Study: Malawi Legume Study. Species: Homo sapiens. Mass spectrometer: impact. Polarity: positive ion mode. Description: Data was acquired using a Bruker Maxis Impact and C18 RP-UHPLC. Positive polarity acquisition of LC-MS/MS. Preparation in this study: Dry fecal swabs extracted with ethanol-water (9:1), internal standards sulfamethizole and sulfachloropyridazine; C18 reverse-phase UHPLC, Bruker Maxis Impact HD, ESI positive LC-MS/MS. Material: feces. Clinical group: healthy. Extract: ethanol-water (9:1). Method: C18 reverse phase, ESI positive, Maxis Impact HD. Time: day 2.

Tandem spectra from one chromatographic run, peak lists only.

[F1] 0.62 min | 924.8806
strong (>30%): 138.0527 204.0858
medium (5-30%): 126.0540 127.0544 205.0928 222.0882 262.1317 366.1357 446.0248 530.2537 718.1226 742.2935 771.0566 824.3965 843.3501 904.2946 922.0253 922.3619

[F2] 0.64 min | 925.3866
strong (>30%): 138.0542 204.0847
medium (5-30%): 168.0597 186.0775 193.1902 216.1273 366.1500 367.1299 510.0158 519.6236 550.2569 601.1967 618.4522 665.2605 742.2765 751.0590 921.9980 922.3306

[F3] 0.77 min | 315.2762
strong (>30%): 149.0598
medium (5-30%): 97.1026 118.0891 126.0565 145.0674 150.0667 151.0711 173.0956 221.0369 232.9605 244.0629 244.2054 257.0732 269.1474 285.0610 286.0977 298.2453 299.2671

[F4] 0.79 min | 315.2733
strong (>30%): 149.0590 315.2746
medium (5-30%): 82.0668 105.0317 106.0395 110.0918 132.9314 142.1224 149.0367 150.0624 156.0360 186.1311 209.1616 214.0628 227.0731 254.0909 268.0842 298.2445

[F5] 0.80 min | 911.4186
strong (>30%): 911.4202
medium (5-30%): 104.0490 138.0511 186.0742 204.0829 216.0930 268.0966 294.0986 346.1734 366.1454 545.2541 628.4006 751.8891 762.3275 765.3537 765.3917 766.3646 813.9050

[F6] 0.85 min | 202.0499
strong (>30%): 122.0935
medium (5-30%): 117.9316 122.0207 122.0568 140.1051 155.9780 173.9913 179.0185 184.0882 194.0500

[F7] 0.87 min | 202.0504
strong (>30%): 122.0933
medium (5-30%): 119.9732 123.0961 137.9833 140.1013 164.9655 165.0106 166.0902 184.1381 202.0532
weak (<5%): 86.0960

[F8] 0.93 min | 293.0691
strong (>30%): 138.0263 202.0400
medium (5-30%): 98.0184 121.0650 123.0434 129.0222 160.0642 171.0412 189.0489 193.0415 202.0023 204.0360 211.0269 225.0322 243.0459 257.0389 266.1528 276.1173

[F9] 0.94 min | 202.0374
strong (>30%): 121.0643 138.0252 189.0482
medium (5-30%): 115.0196 116.0315 119.0478 120.0171 123.0456 124.0283 129.0215 146.0587 147.0443 165.0503 175.0490 180.0391 193.0167 195.0344 202.0368

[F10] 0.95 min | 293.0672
strong (>30%): 202.0385
medium (5-30%): 119.0496 121.0634 129.0200 138.0248 138.0642 145.0705 147.0424 165.0525 180.0498 189.0494 193.0177 211.0258 229.0382 243.0479 248.1313 257.0341
weak (<5%): 195.0354

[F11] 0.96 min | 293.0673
strong (>30%): 138.0270 202.0376
medium (5-30%): 115.0225 121.0645 126.0436 129.0203 138.0945 163.0379 168.0271 177.1055 188.9982 193.0163 193.0371 204.0380 211.0232 243.0490 275.0412 276.1354

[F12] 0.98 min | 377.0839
strong (>30%): 163.0382 377.0875
medium (5-30%): 83.0835 110.0140 121.0631 126.0540 132.0891 179.0279 185.0150 188.0746 198.0439 215.0383 242.0134 308.9995 322.8021 355.1721 359.0781 360.0843

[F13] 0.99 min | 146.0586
strong (>30%): 118.0638 146.0595
medium (5-30%): 90.9448 91.0505 98.9550 100.0771 101.0613 122.0189 125.0665 127.0374 130.0847 135.0314 136.9522
weak (<5%): 99.0444

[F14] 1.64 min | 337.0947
strong (>30%): 127.0391 140.0648 160.1116 163.0396 175.0276 182.0155 187.1203 196.8632 198.0807 233.0600 238.0368 256.9479 261.0224 270.9655 273.9821 287.0247 312.9425 317.0826

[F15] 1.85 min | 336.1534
strong (>30%): 336.1535
medium (5-30%): 146.0636 158.0106 175.1136 190.9659 192.0309 207.0923 223.0199 241.0282 244.9684 247.1359 277.0963 285.8464 290.9404 307.1368 312.9156 333.1490 334.1758

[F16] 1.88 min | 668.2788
strong (>30%): 126.0567 188.0693 204.0844 260.1001 285.0876 319.1363 522.2179 668.2716
medium (5-30%): 130.0661 168.0638 186.0748 221.1155 302.1185 320.1464 337.1086 523.2177 523.2510 622.0129

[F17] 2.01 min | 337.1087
strong (>30%): 337.1046
medium (5-30%): 152.0184 317.1838 331.2151
weak (<5%): 162.9975 198.9298 208.0689 209.0797 216.0109 261.0661 273.0056 274.1354 281.0867 307.1352 309.1340 319.1769 330.1022 335.1998

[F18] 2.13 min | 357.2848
strong (>30%): 357.2891
medium (5-30%): 105.0683 142.1192 153.0296 163.0403 163.0760 164.0419 171.1563 183.0675 188.1463 213.1212 227.1724 231.0354 245.9642 289.1529 291.7416 337.2199 355.1390

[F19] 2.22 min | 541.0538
strong (>30%): 156.0111 271.0305
medium (5-30%): 270.9833 272.0327 273.0267
weak (<5%): 86.0955 92.0502 108.0411 116.0237 157.0118 158.0076 169.0990 225.0676 271.1161 272.1187 287.0299 421.1711 474.9820

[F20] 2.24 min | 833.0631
strong (>30%): 293.0134
medium (5-30%): 294.0141 295.0117 563.0407
weak (<5%): 156.0124 271.0336 311.0213 334.0384 564.0394 565.0369

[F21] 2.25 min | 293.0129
strong (>30%): 293.0152
medium (5-30%): 173.0269 178.9360 179.0315 186.0359 195.0302 196.0318 202.0276 205.0382 241.0409 242.0450 251.0257 263.1138 269.0338 278.0858 281.9972 291.1140 291.1539

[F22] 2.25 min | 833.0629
strong (>30%): 293.0135
medium (5-30%): 294.0147 295.0127 311.0241 563.0353 565.0343
weak (<5%): 138.0550 204.0838 271.0297 284.0135 366.0663 429.0536 444.1283 564.0456 617.4941 749.3597 768.9727 828.7785

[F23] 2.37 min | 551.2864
strong (>30%): 551.2860
medium (5-30%): 100.0761 129.1369 171.1432 223.0638 254.1936 267.0619 283.0713 290.7284 319.1158 364.1201 440.9407 451.4088 462.4539 463.0359 473.0642 540.7302 543.3090

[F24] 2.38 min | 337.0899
strong (>30%): 86.0937 105.0226 148.0538 160.0062 171.0495 185.1274 190.0606 195.0080 209.0984 225.0379 252.9473 262.0620 270.1089 275.8981 317.1063 319.1273 320.1070 325.0395

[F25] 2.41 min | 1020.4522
strong (>30%): 213.1231 874.3973 1020.4553
medium (5-30%): 143.0652 168.0647 169.0798 174.0441 204.0835 214.0844 215.0884 273.1258 301.1303 340.1434 371.1989 492.5117 650.2582 671.3099 729.1890

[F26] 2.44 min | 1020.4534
strong (>30%): 213.1212 1020.4513
medium (5-30%): 126.0517 159.0927 204.0798 371.1945 425.1663 441.1874 459.2090 504.2086 539.3500 612.2057 671.3051 674.0826 707.0059 824.3693 874.3749 874.4236

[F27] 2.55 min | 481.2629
strong (>30%): 481.2601
medium (5-30%): 138.0524 143.0846 156.0094 184.0767 198.0767 206.0742 254.9850 279.9730 311.0148 317.0642 325.0185 343.0746 374.0750 374.6648 395.0489 408.9724 440.2390

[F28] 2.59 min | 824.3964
strong (>30%): 138.0550 168.0668 204.0883 366.1350
medium (5-30%): 98.0585 199.1091 218.0746 284.1092 328.9630 383.7969 452.9680 463.5648 466.0372 545.3059 622.7300 670.8395 751.3463 771.4647

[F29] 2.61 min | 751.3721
strong (>30%): 126.0544 138.0547 186.0751 204.0867 366.1389 545.2950
medium (5-30%): 144.0685 168.0678 187.1424 205.0901 234.1090 294.1828 307.2050 312.1945 366.1034 368.1479 546.2916 590.3110

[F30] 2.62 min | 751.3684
strong (>30%): 138.0545 168.0644 204.0856 366.1387
medium (5-30%): 126.0540 144.0649 186.0747 199.1123 205.0876 234.1077 367.1439 426.2307 545.2918 546.3000 589.8195 670.3394 751.3677
weak (<5%): 407.1644

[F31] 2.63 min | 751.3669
strong (>30%): 138.0546 168.0656 204.0870 366.1388 545.2977
medium (5-30%): 126.0543 171.1134 181.0977 186.0749 205.0898 294.1757 312.1922 367.1428 546.3035 670.3453 670.8473 731.2584 751.3712

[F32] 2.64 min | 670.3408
strong (>30%): 204.0858
medium (5-30%): 126.0530 127.0546 138.0534 144.0654 168.0646 171.1114 181.0970 186.0775 187.1432 205.0914 228.1236 545.2917 546.3017
weak (<5%): 169.0634 199.1056 326.1639 366.1480

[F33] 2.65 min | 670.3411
strong (>30%): 186.0767 204.0861
medium (5-30%): 86.0968 126.0542 138.0544 144.0665 168.0649 199.1096 199.1814 205.0903 294.1793 545.2963 546.3012
weak (<5%): 84.0427 139.0538 181.0922 206.0896 329.1893

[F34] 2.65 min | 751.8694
strong (>30%): 138.0547 204.0845 366.1408 545.2968
medium (5-30%): 126.0534 144.0658 168.0646 181.0937 186.0728 187.1412 199.1049 294.1848 312.1959 367.1411 510.2565 528.2710 546.3035 670.8434

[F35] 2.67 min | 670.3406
strong (>30%): 138.0562 204.0852
medium (5-30%): 91.0411 126.0528 168.0606 174.0522 186.0772 187.0827 199.1085 212.1036 216.0990 227.1755 324.2444 381.2297 448.2446 545.2840 622.0230 668.3660

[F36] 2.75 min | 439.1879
strong (>30%): 147.0433 201.0529 204.1036 292.2000 439.1887
medium (5-30%): 119.0512 202.0631 205.1045 220.0469 221.1268 256.0598 263.0720 275.1764 291.0667 293.2062 323.0907 422.1695 437.2394

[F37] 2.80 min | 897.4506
strong (>30%): 460.2205 461.2292
medium (5-30%): 204.0840 417.2510 427.2200 438.2429 460.1611 469.2879 504.6982 530.5417 597.1321 600.6302 611.1497 685.1630 709.2634 756.1894 825.8495 888.3167

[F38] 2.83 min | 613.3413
strong (>30%): 613.3337
medium (5-30%): 113.0687 123.0438 282.1191 315.2381 338.0783 357.9123 365.0304 388.2433 412.9725 512.3118 519.9877 539.1499 539.1893 559.3052 566.7972 610.3254 610.4119

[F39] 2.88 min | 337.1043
strong (>30%): 337.1029
medium (5-30%): 120.0840 176.1041 261.1639 308.0569
weak (<5%): 156.0014 157.0604 208.0575 212.0861 223.0699 223.1021 224.0212 234.0766 257.0641 269.7717 283.1086 301.1249 317.0514

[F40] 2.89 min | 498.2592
strong (>30%): 145.0295 177.0543 234.1122 322.2115 498.2639
medium (5-30%): 147.0430 162.0552 163.0349 166.0456 235.1133 255.1391 256.0968 284.0927 285.0925 302.1225 442.1135 478.1325 495.2780

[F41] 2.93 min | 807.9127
strong (>30%): 138.0554 168.0665 204.0834 366.1422
medium (5-30%): 129.0964 154.1148 163.0362 186.0687 199.1034 205.0099 205.0892 227.1784 367.1408 555.3492 591.8764 645.8586 652.4083 658.3564

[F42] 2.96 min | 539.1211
strong (>30%): 539.1180
medium (5-30%): 136.0616 163.0421 166.9654 186.1267 225.1087 227.1114 299.0837 346.7107 354.0578 374.7516 377.0826 378.1006 405.0926 407.1575 415.6745 416.1281 436.4849

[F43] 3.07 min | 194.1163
strong (>30%): 194.1152
medium (5-30%): 121.0672 131.0003 135.0439 137.0935 150.0631 183.0610 191.0209
weak (<5%): 126.0055 134.0156 156.1373 165.1250

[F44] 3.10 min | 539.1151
strong (>30%): 539.1231
medium (5-30%): 129.1366 140.0735 163.0384 165.0541 197.0712 197.9362 200.9940 208.0620 240.0193 287.1354 288.1329 289.0442 357.1055 359.0737 377.0841 445.7573 462.1420

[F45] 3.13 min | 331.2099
strong (>30%): 331.2086
medium (5-30%): 85.0286 105.0321 109.0227 114.0810 171.0942 213.0965 238.0119 241.1052 243.0894 274.1318 277.0846 297.1066 300.1620 301.1191 317.0835 329.1656 329.1937

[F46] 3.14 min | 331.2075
strong (>30%): 331.2100
medium (5-30%): 81.0699 119.0871 147.0443 149.0607 157.0900 163.0450 177.0492 194.9184 199.0870 230.0561 285.8933 286.8728 288.3347 329.1549
weak (<5%): 98.8982 156.0677 271.1530

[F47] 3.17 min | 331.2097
strong (>30%): 331.2077
medium (5-30%): 148.0820 149.0590 199.0882 329.1953
weak (<5%): 105.0341 189.1021 213.1073 216.0388 228.0495 255.0900 262.2556 263.9525 265.1808 291.6874 307.0028 321.1322 324.6642

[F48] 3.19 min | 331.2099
strong (>30%): 255.1120 331.2094
medium (5-30%): 132.0794 133.0291 138.0214 147.0660 149.0585 162.0563 163.1483 204.0992 227.1179 228.1145 240.0882 241.0983 272.0118 273.1197 281.0656 301.1184

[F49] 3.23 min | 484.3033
strong (>30%): 484.2997
medium (5-30%): 188.1085 299.0803 325.1995 377.0092 409.9602 438.3039 440.3253 442.1380 450.9220 474.1639 474.7125
weak (<5%): 230.0832 233.1875 253.1422 316.6565 340.1149 430.3170

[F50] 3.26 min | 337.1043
strong (>30%): 337.1065
medium (5-30%): 258.1458 303.1378
weak (<5%): 95.0490 123.0819 152.9778 159.0569 177.0536 225.0793 229.1095 231.0582 240.0883 242.1017 252.0910 261.0346 279.9781 284.1254 331.0641

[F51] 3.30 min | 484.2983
strong (>30%): 484.3000
medium (5-30%): 105.0393 110.0694 156.0757 156.1240 299.1344 323.1832 420.2903 438.3025 439.2943 442.9710 466.2920 482.2791
weak (<5%): 89.0619 140.0606 155.9891 423.2967 482.2281

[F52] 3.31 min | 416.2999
strong (>30%): 416.3000
medium (5-30%): 109.1012 123.1189 140.0605 145.0339 157.0492 162.0734 188.1585 212.1717 269.0777 299.1091 306.2100 315.1248 325.2632 395.1117 400.2090 414.2257 414.2841

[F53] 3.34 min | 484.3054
strong (>30%): 484.3020
medium (5-30%): 110.0697 156.0762 438.2912 466.2968
weak (<5%): 133.0846 240.1013 255.1121 256.0523 303.0431 305.1455 322.1257 357.2332 393.2926 418.8810 420.2877 467.2867 482.2932

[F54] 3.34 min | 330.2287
strong (>30%): 330.2289
medium (5-30%): 98.9952 109.1005 127.1100 149.0589 187.1495 192.9228 199.1323 205.0992 219.0469 255.1123 264.1614 267.2589 271.1515 301.1205 301.8975 311.2189 328.2474

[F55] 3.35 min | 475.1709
strong (>30%): 299.1400
medium (5-30%): 132.1027 211.1247 223.0925 224.0874 225.1042 241.1416 271.1429 280.0100 293.2109 300.1437 310.1382 354.0442 454.9523 457.0911 459.1729 473.3248 475.1683

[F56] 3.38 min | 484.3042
strong (>30%): 484.3015
medium (5-30%): 110.0707 156.0766 420.2798 466.2895
weak (<5%): 173.1185 225.8881 273.0730 275.2069 297.1910 337.1704 350.2276 352.8188 401.1350 413.3358 439.2021 467.2926 482.2813

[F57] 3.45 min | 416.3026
strong (>30%): 416.3020
medium (5-30%): 121.1011 123.1083 134.9885 135.1162 140.0664 145.0486 146.9956 153.1281 177.0530 197.0287 201.1658 203.1156 232.9276 235.0654 243.2311 317.1490 414.2418

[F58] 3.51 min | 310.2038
strong (>30%): 310.2006
medium (5-30%): 85.0294 134.0119 135.0897 154.0132 179.9900 210.9692 229.1082 235.0615 237.1135 240.0350 250.1398 254.0669 292.2310 295.1701 299.1402 301.1791 303.1995

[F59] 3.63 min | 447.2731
strong (>30%): 447.2751
medium (5-30%): 76.0412 81.0684 85.0296 131.0716 136.9308 168.1063 171.0201 177.0300 197.0158 248.1720 255.1000 299.1411 338.0641 379.6797 430.2913 445.2630 445.2993

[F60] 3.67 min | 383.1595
strong (>30%): 383.1605
medium (5-30%): 93.0711 120.0849 193.1384 206.9241 220.8906 230.0800 234.1616 249.0457 302.0469 303.0537 318.2301 324.1050 349.0509 361.0337 364.3233 381.1822 381.2331

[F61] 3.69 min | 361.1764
strong (>30%): 255.1142 297.1235 315.1354 361.1775
medium (5-30%): 172.0773 212.0919 213.1045 226.1225 227.1158 228.1198 240.0925 256.1157 269.1079 269.1328 297.0853 298.1259 316.1419 343.1676

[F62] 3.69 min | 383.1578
strong (>30%): 383.1598
medium (5-30%): 103.9828 127.0711 145.0234 158.1040 183.0278 183.0881 232.9674 290.1667 301.0741 303.0512 319.0775 321.1639 324.0700 324.1050 338.0939 362.0909 373.2518

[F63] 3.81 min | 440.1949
strong (>30%): 177.0543
medium (5-30%): 89.0586 117.0307 134.1118 145.0251 173.1275 178.0543 188.1104 201.0530 262.1342 291.0681 313.0866 323.0637 323.0920 362.1382 374.9077 437.2493 440.1960

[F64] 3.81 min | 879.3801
strong (>30%): 177.0550 323.0930 439.1863 615.2293 879.3875
medium (5-30%): 117.0336 145.0265 178.0571 201.0533 248.1338 324.0967 382.2522 391.0481 394.1732 440.1856 616.2393 779.2131 862.3819

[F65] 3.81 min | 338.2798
strong (>30%): 208.1681 338.2794
medium (5-30%): 81.0321 107.0832 126.0667 132.0694 227.1216 231.0875 239.0824 239.9765 240.0721 259.2004 279.9228 296.9303 300.9968 306.1264 313.1273 321.1169

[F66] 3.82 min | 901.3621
strong (>30%): 901.3629
medium (5-30%): 207.0703 413.1136 465.1364 513.1815 554.0922 795.6005 899.3467
weak (<5%): 178.9761 263.0986 291.1342 349.1145 574.6813 575.2289 595.2061 617.1313 742.9120 886.3461

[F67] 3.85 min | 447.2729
strong (>30%): 447.2717
medium (5-30%): 165.0917 177.0528 366.1460 430.2280 445.3279
weak (<5%): 133.0863 147.1176 152.0568 210.0847 265.9829 280.9367 325.1135 342.1963 367.1848 382.1959 400.2504 423.0592

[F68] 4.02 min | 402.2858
strong (>30%): 402.2884
medium (5-30%): 81.0676 95.0887 136.0745 137.1313 155.1423 163.1481 176.8603 199.1567 311.1910 323.2476 349.4117 353.9920 357.1203 369.2389 387.2597 391.2218 400.7028

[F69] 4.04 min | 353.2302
strong (>30%): 353.2304
weak (<5%): 133.1039 147.0453 147.1184 155.0712 159.1145 161.1365 169.1035 173.1362 185.1283 236.1001 299.7996 319.2324 323.0544 342.1944 346.1643 346.9565 351.2186

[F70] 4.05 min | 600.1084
strong (>30%): 89.0594 133.0869 177.1115
medium (5-30%): 102.0684 124.0837 144.0785 146.0896 155.0993 168.1078 188.1012 190.1252 199.1244 221.1357 299.1421 301.8465 309.1904 353.2203 598.5823

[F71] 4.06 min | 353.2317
strong (>30%): 353.2312
medium (5-30%): 159.1190 187.1172 346.1819
weak (<5%): 94.0690 117.0673 135.1217 140.0753 174.9918 190.0889 199.0765 210.8908 213.1661 249.1509 255.1495 321.1228 331.1566 351.2169

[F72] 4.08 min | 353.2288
strong (>30%): 353.2302
medium (5-30%): 126.9692 135.0770 140.0675 149.0163 157.1073 159.1159 161.1348 163.1489 177.0105 187.1183 230.9240 247.0872 269.1336 281.0523 319.0550 350.1710 351.2211

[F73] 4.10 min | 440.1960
strong (>30%): 177.0537
medium (5-30%): 82.0177 89.1071 115.0815 117.0322 145.0276 146.0316 149.0587 151.0745 156.0744 178.0561 265.0839 293.0823 325.1061 352.0936 413.2108 419.2816 437.7097

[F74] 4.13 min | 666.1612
strong (>30%): 80.0529 89.0597 102.0667 124.0814 133.0868 146.0934 155.0986 177.1119 199.1257 221.1412 243.1557
medium (5-30%): 87.0458 134.0898 164.1055 168.1088 177.0564 265.1629 663.2411
